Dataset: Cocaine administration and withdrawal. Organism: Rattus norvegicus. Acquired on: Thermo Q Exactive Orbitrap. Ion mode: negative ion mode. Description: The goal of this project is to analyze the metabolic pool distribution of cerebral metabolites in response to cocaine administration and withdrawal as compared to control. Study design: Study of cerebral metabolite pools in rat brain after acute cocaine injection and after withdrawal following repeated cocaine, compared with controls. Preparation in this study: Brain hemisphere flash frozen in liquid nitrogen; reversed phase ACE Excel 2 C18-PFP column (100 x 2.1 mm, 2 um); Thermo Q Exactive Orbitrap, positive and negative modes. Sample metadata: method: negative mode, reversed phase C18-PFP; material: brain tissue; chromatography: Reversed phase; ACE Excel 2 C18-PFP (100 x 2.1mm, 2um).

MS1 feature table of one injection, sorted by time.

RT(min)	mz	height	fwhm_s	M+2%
5.59	824.3	2.8e5	2	-
5.59	930.4	2.2e5	2	29
5.59	328.4	2.1e5	3	-
5.59	615.1	1.7e5	3	-
5.59	607.0	1.6e5	3	-
5.59	366.8	5.6e4	3	-
5.60	565.9	2.3e6	2	-
5.60	616.2	2.4e5	3	17
5.60	589.4	2.2e5	2	-
5.60	615.4	1.7e5	4	-
5.60	367.2	1.1e5	2	-
5.60	776.5	1.0e5	2	-
5.60	231.2	1.0e5	2	-
5.60	395.3	9.6e4	3	-
5.60	337.2	8.5e4	2	-
5.60	249.3	8.0e4	2	-
5.60	800.5	7.7e4	2	-
5.60	630.0	6.7e4	2	-
5.60	629.2	6.6e4	4	-
5.61	329.0	1.4e6	2	-
5.61	346.3	1.3e5	2	-
5.61	464.4	1.3e5	2	-
5.61	801.2	1.1e5	3	-
5.61	381.2	8.3e4	3	-
5.61	353.4	8.2e4	3	-
5.61	448.4	8.0e4	2	-
5.61	538.8	7.9e4	4	-
5.61	872.8	7.7e4	4	-
5.61	859.8	7.3e4	3	-
5.61	560.6	7.1e4	4	-
5.61	686.8	5.8e4	2	-
5.61	691.1	5.6e4	3	-
5.61	381.0	6.8e4	6	-
5.61	849.6	5.5e4	4	-
5.61	863.2	5.3e4	4	-
5.62	592.0	1.9e5	2	-
5.62	578.1	1.6e5	1	-
5.62	452.3	6.2e4	1	-
5.63	847.3	1.7e5	7	-
5.63	860.7	5.5e4	6	-
5.65	345.3	2.4e5	35	-
5.65	359.4	7.6e4	2	8
5.65	355.0	5.6e4	2	-
5.65	309.3	3.0e6	2	3
5.65	478.3	1.1e6	2	5
5.65	363.2	4.9e5	2	4
5.65	275.3	2.6e5	2	-
5.65	257.3	1.4e5	2	-
5.65	392.7	1.2e5	3	-
5.65	957.0	8.5e4	3	-
5.65	219.2	7.8e4	2	-
5.65	289.3	6.2e4	2	-
5.65	561.8	5.8e4	2	-
5.66	295.3	1.4e5	2	-
5.66	890.2	6.2e4	13	-
5.67	554.1	4.0e5	2	8
5.67	567.4	1.2e5	2	-
5.67	861.2	1.1e5	4	-
5.67	568.0	3.5e5	2	8
5.67	452.3	3.0e5	2	4
5.67	618.0	7.1e4	2	-
5.69	297.3	9.4e5	2	-
5.69	886.6	1.3e5	3	-
5.69	580.1	1.1e5	2	15
5.69	594.0	9.9e4	2	16
5.72	561.8	1.1e5	3	-
5.73	478.3	5.5e6	2	5
5.73	957.1	7.8e5	2	14
5.73	956.3	1.1e5	4	-
5.73	620.5	7.5e4	3	-
5.73	979.5	6.7e4	4	26
5.73	251.3	6.6e4	3	-
5.73	297.3	1.6e6	2	4
5.73	618.0	3.5e5	2	-
5.73	695.4	2.4e5	2	14
5.74	604.0	2.4e5	2	7
5.77	283.2	1.5e6	2	3
5.77	594.0	6.0e5	2	8
5.77	580.1	5.6e5	2	13
5.77	564.3	6.9e4	2	-
5.77	433.3	6.2e4	2	-
5.77	420.4	5.8e4	2	-
5.77	389.2	3.3e6	2	5
5.77	301.3	1.1e6	2	4
5.77	646.6	8.7e5	38	-
5.77	418.8	4.4e5	2	-
5.77	375.1	3.9e5	2	4
5.77	315.2	3.9e5	2	4
5.77	407.0	3.7e5	2	-
5.77	406.4	1.4e5	2	-
5.77	759.6	6.9e4	7	-
5.77	239.2	6.8e4	2	20
5.77	492.4	5.5e4	2	22
5.77	403.3	5.3e4	4	-
5.78	374.4	1.3e5	3	-
5.78	877.2	5.3e4	3	-
5.79	860.7	7.1e4	2	-
5.79	862.3	8.1e4	15	-
5.79	848.3	7.9e4	10	-
5.80	876.3	1.5e5	31	-
